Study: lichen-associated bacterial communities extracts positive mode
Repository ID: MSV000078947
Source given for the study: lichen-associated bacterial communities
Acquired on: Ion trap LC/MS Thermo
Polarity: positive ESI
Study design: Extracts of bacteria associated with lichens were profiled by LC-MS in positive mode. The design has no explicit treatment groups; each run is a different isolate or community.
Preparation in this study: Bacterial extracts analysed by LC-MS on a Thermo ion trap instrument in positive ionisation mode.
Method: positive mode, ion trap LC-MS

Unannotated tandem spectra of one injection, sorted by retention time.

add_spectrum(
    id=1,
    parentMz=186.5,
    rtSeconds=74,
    mz=np.array([88.5, 114.8, 128.9, 135.7, 142.5, 143.2, 144.9, 146.7, 158.9, 162.9, 163.8, 181.6, 182.5, 186.8]),
    rel_int=np.array([6, 22, 39, 17, 13, 6, 10, 25, 8, 12, 90, 100, 8, 5])
)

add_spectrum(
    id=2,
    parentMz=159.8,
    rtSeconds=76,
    mz=np.array([55.9, 88.8, 90.0, 106.7, 114.8, 115.8, 117.8, 125.6, 128.9, 131.1, 131.9, 135.2, 141.8, 144.8, 146.1, 146.7, 149.4, 159.7]),
    rel_int=np.array([12, 69, 7, 16, 33, 7, 7, 7, 100, 7, 33, 24, 72, 10, 13, 90, 20, 83])
)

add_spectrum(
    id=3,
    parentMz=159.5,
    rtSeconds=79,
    mz=np.array([56.1, 70.9, 88.8, 90.8, 96.5, 103.8, 106.8, 107.8, 113.1, 114.9, 128.9, 129.5, 130.9, 131.9, 141.0, 144.1, 146.6, 159.7]),
    rel_int=np.array([6, 19, 74, 9, 13, 7, 30, 14, 9, 30, 100, 15, 17, 9, 8, 7, 67, 9])
)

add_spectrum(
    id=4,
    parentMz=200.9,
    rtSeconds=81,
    mz=np.array([110.9, 127.8, 128.8, 146.7, 182.9]),
    rel_int=np.array([20, 6, 100, 21, 33])
)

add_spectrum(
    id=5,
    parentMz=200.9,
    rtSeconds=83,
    mz=np.array([111.0, 128.8, 146.7, 182.9]),
    rel_int=np.array([16, 100, 18, 38])
)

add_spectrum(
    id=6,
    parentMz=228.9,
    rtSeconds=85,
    mz=np.array([82.9, 100.7, 128.8, 140.7, 146.8, 193.0, 210.9]),
    rel_int=np.array([5, 7, 49, 11, 61, 17, 100])
)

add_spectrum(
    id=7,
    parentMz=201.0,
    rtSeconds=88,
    mz=np.array([110.9, 128.8, 146.9, 164.9, 182.8]),
    rel_int=np.array([18, 100, 17, 5, 22])
)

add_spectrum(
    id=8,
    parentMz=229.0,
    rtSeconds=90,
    mz=np.array([82.9, 110.9, 128.8, 140.9, 146.8, 193.0, 210.1, 210.9]),
    rel_int=np.array([8, 4, 53, 11, 69, 12, 13, 100])
)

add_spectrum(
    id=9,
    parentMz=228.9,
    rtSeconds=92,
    mz=np.array([100.9, 110.9, 128.8, 140.7, 145.4, 146.1, 146.8, 192.8, 209.9, 210.9]),
    rel_int=np.array([6, 9, 58, 10, 8, 5, 92, 12, 6, 100])
)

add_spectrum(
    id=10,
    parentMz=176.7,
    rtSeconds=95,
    mz=np.array([59.2, 93.9, 107.0, 133.9, 135.1, 149.1, 158.9, 176.9]),
    rel_int=np.array([4, 4, 7, 4, 10, 8, 100, 90])
)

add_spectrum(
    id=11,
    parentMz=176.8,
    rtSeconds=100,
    mz=np.array([121.1, 135.2, 147.0, 148.9, 158.0, 159.0, 176.8]),
    rel_int=np.array([4, 7, 5, 14, 9, 100, 76])
)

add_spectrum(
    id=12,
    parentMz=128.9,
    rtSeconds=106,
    mz=np.array([101.0, 110.9, 128.9]),
    rel_int=np.array([21, 100, 11])
)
